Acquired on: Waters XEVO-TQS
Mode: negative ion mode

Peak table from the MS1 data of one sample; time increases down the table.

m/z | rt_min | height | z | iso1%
582.459 | 6.49 | 9.6e6 | - | -
586.491 | 6.49 | 8.9e6 | - | -
582.587 | 6.49 | 8.7e6 | - | -
136.599 | 6.49 | 7.6e6 | - | -
586.747 | 6.49 | 7.1e6 | - | -
136.983 | 6.49 | 6.7e6 | - | -
263.137 | 6.49 | 6.3e6 | - | -
224.670 | 6.49 | 6.0e6 | - | -
831.055 | 6.49 | 5.7e6 | - | -
157.209 | 6.49 | 5.3e6 | - | -
583.099 | 6.49 | 4.6e6 | - | -
468.721 | 6.53 | 2.1e7 | - | -
296.420 | 6.53 | 2.1e7 | - | -
297.380 | 6.53 | 1.9e7 | - | -
468.850 | 6.53 | 1.8e7 | - | -
297.444 | 6.53 | 1.8e7 | - | -
468.594 | 6.53 | 1.7e7 | - | -
468.658 | 6.53 | 1.7e7 | - | -
468.786 | 6.53 | 1.6e7 | - | -
468.978 | 6.53 | 1.5e7 | - | -
468.337 | 6.53 | 1.4e7 | - | -
297.764 | 6.53 | 1.0e7 | - | -
297.892 | 6.53 | 9.9e6 | - | -
584.443 | 6.53 | 9.7e6 | - | -
297.956 | 6.53 | 8.6e6 | - | -
136.727 | 6.53 | 7.5e6 | - | -
136.919 | 6.53 | 7.2e6 | - | -
582.331 | 6.53 | 6.7e6 | - | -
255.968 | 6.56 | 1.5e7 | - | -
254.496 | 6.56 | 1.4e7 | - | -
256.096 | 6.56 | 1.3e7 | - | -
256.224 | 6.56 | 1.2e7 | - | -
256.289 | 6.56 | 1.1e7 | - | -
256.161 | 6.56 | 1.0e7 | - | -
136.471 | 6.56 | 8.2e6 | - | -
283.555 | 6.56 | 5.5e6 | - | -
256.417 | 6.56 | 5.5e6 | - | -
296.356 | 6.56 | 5.4e6 | - | -
136.343 | 6.56 | 5.3e6 | - | -
246.816 | 6.56 | 5.2e6 | - | -
